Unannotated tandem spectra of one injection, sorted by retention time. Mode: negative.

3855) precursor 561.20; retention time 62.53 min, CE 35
MZ = [367.53,469.15,514.74,515.54,516.47,517.67,524.94,539.31,542.29,543.17]
height = [27,30,83,42,27,32,33,36,100,48]

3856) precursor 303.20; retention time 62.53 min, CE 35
MZ = [259.15,285.23]
height = [4,100]

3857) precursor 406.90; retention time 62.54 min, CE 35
MZ = [182.03,293.05,310.99,344.32,361.21,362.73,363.50,370.22,371.28,389.11]
height = [4,23,100,4,8,7,5,5,11,90]

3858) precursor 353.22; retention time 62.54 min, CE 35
MZ = [235.22,259.38,307.02,309.32,317.28,318.01,319.50,331.25,335.39,337.29]
height = [4,8,11,9,4,5,6,4,100,14]

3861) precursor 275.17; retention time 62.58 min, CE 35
MZ = [257.17]
height = [100]

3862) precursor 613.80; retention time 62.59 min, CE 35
MZ = [449.97,452.68,455.42,470.64,544.87,561.78,567.47,568.36,569.96,575.18]
height = [27,32,29,22,54,22,100,58,26,78]

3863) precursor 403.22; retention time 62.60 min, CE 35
MZ = [289.40,307.36,339.38,343.37,356.78,357.74,359.03,359.80,367.15,385.36]
height = [13,10,12,17,23,11,19,9,37,100]

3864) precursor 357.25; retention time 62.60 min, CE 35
MZ = [199.10,257.10,269.16,310.95,313.11,323.33,339.25,339.91,341.26]
height = [8,5,6,25,8,6,100,5,13]

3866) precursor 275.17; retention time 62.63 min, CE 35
MZ = [257.16,259.17]
height = [100,3]

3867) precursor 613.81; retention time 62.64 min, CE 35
MZ = [451.42,462.98,514.31,517.47,542.30,567.35,568.22,573.06,595.60,596.63]
height = [62,37,30,100,60,99,96,45,54,59]

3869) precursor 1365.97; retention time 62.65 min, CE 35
MZ = [1319.82]
height = [100]

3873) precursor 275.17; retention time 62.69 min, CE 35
MZ = [257.21]
height = [100]

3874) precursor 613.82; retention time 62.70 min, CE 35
MZ = [439.31,517.55,518.29,554.91,567.87,570.39,578.14,594.63,595.35,596.17]
height = [29,72,19,30,100,18,27,31,25,64]

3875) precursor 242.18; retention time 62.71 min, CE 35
MZ = [181.18,182.13,199.15,225.17,226.13,227.03]
height = [19,68,10,42,100,9]

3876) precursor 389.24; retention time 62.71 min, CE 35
MZ = [261.28,273.23,275.22,293.00,297.15,343.22,345.73,353.08,371.21,372.11]
height = [10,11,14,27,9,41,14,25,100,10]

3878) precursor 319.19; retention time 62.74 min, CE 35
MZ = [241.16,257.21,283.23,301.21]
height = [10,8,8,100]

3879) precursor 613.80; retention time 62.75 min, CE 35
MZ = [298.04,432.83,507.99,565.08,567.17,568.29,569.88,591.84,595.10,596.23]
height = [25,29,25,24,85,65,100,29,35,36]

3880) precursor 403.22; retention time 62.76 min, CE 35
MZ = [275.19,289.21,303.02,306.81,343.30,349.18,357.14,357.96,359.30,385.43]
height = [20,50,21,33,100,29,84,37,59,81]

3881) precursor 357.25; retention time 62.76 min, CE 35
MZ = [213.03,287.29,310.96,313.17,313.86,315.19,321.09,323.28,339.31,341.15]
height = [4,4,12,11,4,6,4,7,100,20]

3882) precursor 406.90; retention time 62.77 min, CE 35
MZ = [293.13,310.98,360.51,361.32,363.02,369.34,370.22,371.31,388.25,389.32]
height = [15,100,11,8,6,6,10,6,4,78]

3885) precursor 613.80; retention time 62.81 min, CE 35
MZ = [421.34,517.28,536.40,567.71,568.45,577.86,585.83,595.68,596.83,607.65]
height = [61,60,69,39,52,76,81,61,49,100]

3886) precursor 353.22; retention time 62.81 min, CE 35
MZ = [211.18,247.27,259.39,269.31,307.09,309.17,316.84,317.95,335.23,337.21]
height = [5,8,18,5,11,14,4,5,100,28]

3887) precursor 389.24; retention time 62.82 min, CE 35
MZ = [193.09,219.23,289.36,293.20,303.41,327.28,343.09,345.24,353.31,371.30]
height = [12,14,8,7,13,13,28,14,17,100]

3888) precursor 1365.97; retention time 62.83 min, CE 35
MZ = [1185.83,1296.96,1349.70]
height = [35,25,100]

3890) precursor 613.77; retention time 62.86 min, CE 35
MZ = [481.47,484.34,549.89,567.28,568.04,569.43,570.30,578.35,595.33,596.33]
height = [34,21,23,54,19,24,23,19,100,22]

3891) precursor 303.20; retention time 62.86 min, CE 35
MZ = [259.15,285.23]
height = [4,100]

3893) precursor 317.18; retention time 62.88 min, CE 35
MZ = [281.23,299.23]
height = [14,100]

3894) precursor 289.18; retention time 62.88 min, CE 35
MZ = [271.23]
height = [100]

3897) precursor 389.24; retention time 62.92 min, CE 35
MZ = [289.29,292.99,317.24,322.00,343.50,345.07,353.33,370.82,371.43,374.03]
height = [11,14,15,17,24,33,19,47,100,11]

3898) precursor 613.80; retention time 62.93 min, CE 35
MZ = [454.99,467.34,491.35,517.38,519.43,525.45,567.03,567.96,570.40,596.06]
height = [24,30,89,43,27,37,99,77,100,28]

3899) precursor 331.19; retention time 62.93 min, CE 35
MZ = [216.92,234.95,269.14,284.97,287.21,295.05,297.24,303.02,313.25]
height = [4,13,3,4,4,11,4,4,100]

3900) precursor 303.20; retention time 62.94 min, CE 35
MZ = [285.21]
height = [100]

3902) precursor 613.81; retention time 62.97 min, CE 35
MZ = [401.60,421.48,517.94,545.84,550.07,569.53,575.58,586.14,595.45,596.24]
height = [50,52,71,52,81,56,47,51,100,44]

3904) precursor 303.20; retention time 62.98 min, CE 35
MZ = [285.20]
height = [100]

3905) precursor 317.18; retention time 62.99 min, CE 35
MZ = [281.20,283.19,299.19]
height = [14,4,100]

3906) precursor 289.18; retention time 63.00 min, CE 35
MZ = [271.20,273.24]
height = [100,5]

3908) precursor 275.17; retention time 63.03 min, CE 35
MZ = [257.23,259.29]
height = [100,3]

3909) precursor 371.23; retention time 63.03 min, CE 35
MZ = [257.06,284.00,325.08,327.20,335.17,337.25,353.26,355.17]
height = [6,4,13,8,7,9,100,6]

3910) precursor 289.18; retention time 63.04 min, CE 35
MZ = [271.21]
height = [100]

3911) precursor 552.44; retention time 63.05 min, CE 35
MZ = [221.78,393.54,406.29,456.08,481.62,488.95,514.22,528.81,533.67,534.78]
height = [100,13,24,44,15,39,13,27,29,72]

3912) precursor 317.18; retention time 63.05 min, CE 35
MZ = [237.12,271.19,281.27,283.33,299.31]
height = [3,5,19,4,100]

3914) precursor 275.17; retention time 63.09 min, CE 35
MZ = [257.15]
height = [100]

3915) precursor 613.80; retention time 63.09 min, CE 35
MZ = [265.33,368.96,480.19,483.50,549.34,567.42,569.59,595.23,596.25,598.06]
height = [23,29,25,63,36,100,25,30,54,23]

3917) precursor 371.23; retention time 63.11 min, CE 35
MZ = [173.14,215.24,229.05,311.28,325.02,327.50,353.28,355.46]
height = [3,4,4,5,18,6,100,6]

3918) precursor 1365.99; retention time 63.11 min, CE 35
MZ = [1205.60,1272.29,1308.65,1342.90]
height = [31,100,14,81]

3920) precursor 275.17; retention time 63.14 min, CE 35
MZ = [257.25]
height = [100]

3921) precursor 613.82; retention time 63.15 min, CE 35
MZ = [317.06,318.29,353.28,468.84,499.05,563.05,567.06,567.93,568.70,570.61]
height = [28,28,48,29,39,60,68,61,100,23]

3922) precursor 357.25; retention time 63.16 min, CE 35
MZ = [221.48,297.24,310.97,312.81,313.42,323.33,325.35,328.32,339.36,341.22]
height = [3,6,28,4,3,5,4,3,100,11]

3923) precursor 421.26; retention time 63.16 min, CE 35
MZ = [287.25,325.05,339.47,357.23,374.92,375.56,377.47,384.93,403.00,411.84]
height = [36,36,30,68,98,26,98,55,76,100]

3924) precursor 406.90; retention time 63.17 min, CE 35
MZ = [293.05,310.98,360.37,361.24,362.56,363.18,370.75,389.25]
height = [13,100,7,5,3,4,13,76]

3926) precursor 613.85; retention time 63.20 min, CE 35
MZ = [421.70,518.02,523.34,525.14,549.59,553.23,567.32,568.15,595.38,596.30]
height = [70,35,31,32,36,37,100,51,89,36]

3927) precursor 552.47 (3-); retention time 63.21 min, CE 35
MZ = [191.09,221.95,456.31,484.22,506.80,514.15,515.86,533.87,534.85,535.70]
height = [15,90,38,43,26,44,24,100,35,18]

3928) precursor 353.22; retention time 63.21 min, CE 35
MZ = [249.09,259.31,293.39,309.24,316.25,317.25,335.33,336.06,337.35]
height = [3,8,3,13,4,5,100,10,16]

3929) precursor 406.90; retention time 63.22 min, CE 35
MZ = [262.14,292.90,294.19,311.00,313.15,352.69,361.06,371.39,389.12,390.03]
height = [4,13,5,100,6,7,14,7,58,3]

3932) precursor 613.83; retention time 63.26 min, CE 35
MZ = [536.82,539.58,545.45,567.08,567.86,569.49,577.36,581.98,590.27,596.00]
height = [60,65,52,39,76,47,34,67,40,100]

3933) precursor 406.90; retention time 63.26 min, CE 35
MZ = [293.05,302.17,310.95,327.53,351.38,360.44,361.15,388.87,389.64,391.95]
height = [12,4,100,5,4,5,5,52,9,4]

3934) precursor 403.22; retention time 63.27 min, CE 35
MZ = [247.06,271.31,291.23,306.93,357.15,359.21,367.30,369.29,385.26,388.84]
height = [13,13,19,45,100,26,54,18,55,14]

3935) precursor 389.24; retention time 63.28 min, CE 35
MZ = [219.20,253.16,261.33,292.78,293.41,306.21,343.19,353.29,371.20,372.12]
height = [7,8,10,20,8,16,17,24,100,9]

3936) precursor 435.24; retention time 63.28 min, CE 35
MZ = [225.11,277.31,305.28,338.89,355.33,377.26,388.97,399.29,417.18,421.23]
height = [11,31,15,9,18,22,40,12,100,9]

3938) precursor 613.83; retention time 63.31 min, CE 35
MZ = [266.11,440.45,525.32,545.90,567.18,572.91,578.16,581.81,595.46,596.33]
height = [87,65,91,93,97,67,100,43,92,77]

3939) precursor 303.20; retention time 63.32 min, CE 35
MZ = [259.27,285.28]
height = [3,100]

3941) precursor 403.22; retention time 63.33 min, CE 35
MZ = [303.20,307.17,329.13,343.13,357.38,360.31,367.54,375.07,379.42,385.33]
height = [50,41,42,60,95,26,29,43,27,100]

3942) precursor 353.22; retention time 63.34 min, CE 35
MZ = [259.30,285.21,318.00,319.37,335.25,336.11,337.35]
height = [8,4,8,3,100,9,13]

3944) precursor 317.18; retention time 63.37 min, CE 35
MZ = [255.02,281.34,299.19]
height = [4,17,100]

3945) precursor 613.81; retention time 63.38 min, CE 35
MZ = [277.12,421.36,504.33,545.21,567.90,568.86,578.33,595.16,596.18,610.95]
height = [77,38,43,37,38,69,100,93,66,38]

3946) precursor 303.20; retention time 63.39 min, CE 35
MZ = [285.32]
height = [100]

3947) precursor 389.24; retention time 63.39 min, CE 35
MZ = [231.21,247.08,261.17,275.06,293.33,345.28,351.20,353.32,370.75,371.42]
height = [10,12,13,27,14,14,12,25,17,100]

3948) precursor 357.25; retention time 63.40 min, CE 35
MZ = [229.30,257.29,269.29,299.26,311.14,313.05,321.19,323.28,339.22,341.33]
height = [3,3,4,5,14,7,4,13,100,19]

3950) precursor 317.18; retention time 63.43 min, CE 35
MZ = [281.21,283.25,299.22]
height = [16,5,100]

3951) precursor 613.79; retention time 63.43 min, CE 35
MZ = [283.02,388.10,484.94,497.23,524.45,548.04,567.10,568.29,591.40,595.49]
height = [76,71,80,83,71,61,100,87,84,97]

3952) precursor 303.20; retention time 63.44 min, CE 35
MZ = [285.29,287.13]
height = [100,4]

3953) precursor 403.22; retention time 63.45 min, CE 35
MZ = [128.75,275.05,303.20,307.02,338.24,355.38,357.17,360.10,374.87,385.18]
height = [18,50,25,31,26,40,30,23,27,100]

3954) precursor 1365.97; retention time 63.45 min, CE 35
MZ = [1106.16,1268.15]
height = [12,100]

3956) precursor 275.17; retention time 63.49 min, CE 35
MZ = [257.22]
height = [100]

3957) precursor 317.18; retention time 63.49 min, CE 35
MZ = [272.89,281.20,299.24,301.12]
height = [3,18,100,4]

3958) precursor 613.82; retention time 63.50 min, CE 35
MZ = [251.21,371.24,553.20,566.97,569.14,577.23,587.04,592.15,595.11,596.29]
height = [31,22,29,30,27,30,23,36,100,51]

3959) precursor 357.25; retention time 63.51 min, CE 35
MZ = [261.22,263.26,283.02,285.22,295.12,310.87,313.22,323.27,339.37,341.34]
height = [4,4,5,7,6,14,11,14,100,23]

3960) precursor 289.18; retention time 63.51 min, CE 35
MZ = [245.26,271.19,273.17]
height = [5,100,5]

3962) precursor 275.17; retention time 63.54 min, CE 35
MZ = [257.16,259.27]
height = [100,3]

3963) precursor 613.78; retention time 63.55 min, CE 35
MZ = [337.92,425.51,466.96,513.06,522.95,529.33,567.19,569.09,594.99,595.83]
height = [39,38,51,48,38,70,100,51,55,52]

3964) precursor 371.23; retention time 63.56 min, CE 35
MZ = [193.02,271.37,297.09,311.41,325.21,327.27,335.30,353.25,355.39]
height = [4,4,5,3,15,10,8,100,4]

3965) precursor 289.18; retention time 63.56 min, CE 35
MZ = [271.25,273.37]
height = [100,4]

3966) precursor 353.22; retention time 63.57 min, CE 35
MZ = [259.15,283.22,285.27,307.22,308.03,309.14,311.04,317.31,335.32,337.36]
height = [11,7,4,8,4,7,6,15,100,23]

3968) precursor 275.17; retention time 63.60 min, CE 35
MZ = [257.19]
height = [100]

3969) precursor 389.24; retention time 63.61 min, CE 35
MZ = [261.32,301.01,327.41,343.25,344.96,353.38,369.18,371.15,372.40,374.74]
height = [8,10,11,17,10,10,11,100,10,9]

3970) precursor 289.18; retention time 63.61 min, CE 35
MZ = [271.22]
height = [100]

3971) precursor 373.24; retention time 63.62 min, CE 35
MZ = [245.27,259.04,311.30,327.20,329.05,337.50,355.30,356.14,357.22,371.42]
height = [20,6,9,14,21,10,100,4,21,4]

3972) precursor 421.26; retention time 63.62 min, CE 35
MZ = [217.09,321.52,325.44,332.90,357.33,361.44,375.09,383.29,385.35,403.23]
height = [17,29,36,33,75,20,65,22,24,100]

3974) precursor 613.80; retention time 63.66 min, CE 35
MZ = [260.97,471.13,495.80,536.19,545.88,553.03,553.65,567.91,604.95,608.87]
height = [75,70,71,65,70,75,100,96,100,57]

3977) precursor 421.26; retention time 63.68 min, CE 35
MZ = [325.35,339.19,341.37,357.51,374.86,375.92,377.32,385.25,385.92,403.19]
height = [28,36,50,100,67,32,73,34,65,25]

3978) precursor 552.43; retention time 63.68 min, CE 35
MZ = [221.80,269.09,445.26,456.23,472.81,488.75,505.82,509.29,534.85,537.13]
height = [43,33,23,91,46,46,100,61,20,55]

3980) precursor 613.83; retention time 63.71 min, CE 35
MZ = [437.33,481.45,566.95,567.82,575.64,590.23,595.37,596.34,597.39,604.68]
height = [70,30,60,53,39,52,100,55,81,61]

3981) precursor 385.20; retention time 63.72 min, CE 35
MZ = [243.12,261.39,273.29,339.26,341.18,349.37,367.19,368.15,369.49,375.97]
height = [13,6,8,10,24,16,100,4,5,8]

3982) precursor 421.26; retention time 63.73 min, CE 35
MZ = [201.09,239.31,299.15,315.55,325.18,357.34,375.23,377.11,403.19,405.16]
height = [26,29,51,27,30,100,58,37,28,33]

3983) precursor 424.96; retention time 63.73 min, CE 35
MZ = [323.06,337.34,339.43,343.12,381.14,383.28,388.05,404.27,407.18,416.11]
height = [78,57,68,92,100,65,75,44,76,65]

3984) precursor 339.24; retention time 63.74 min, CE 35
MZ = [130.57,183.05,264.69,293.02,295.01,295.61,321.25,322.09,323.29,339.36]
height = [3,39,3,9,10,6,100,4,10,4]

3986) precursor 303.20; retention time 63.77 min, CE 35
MZ = [258.99,285.26]
height = [5,100]

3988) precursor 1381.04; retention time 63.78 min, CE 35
MZ = [1088.92,1311.76,1338.84]
height = [100,8,8]

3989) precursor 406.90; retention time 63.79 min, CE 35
MZ = [292.99,310.91,339.24,345.13,360.16,361.11,363.17,371.08,389.11]
height = [34,100,4,7,8,3,5,5,67]

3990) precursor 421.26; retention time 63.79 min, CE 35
MZ = [299.22,313.13,357.44,367.38,375.09,385.25,386.17,403.07,404.11,412.36]
height = [27,42,46,45,100,96,30,43,27,50]

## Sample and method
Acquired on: LTQ-FT (Thermo Fisher Scientific)
This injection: blank or medium control
Dataset: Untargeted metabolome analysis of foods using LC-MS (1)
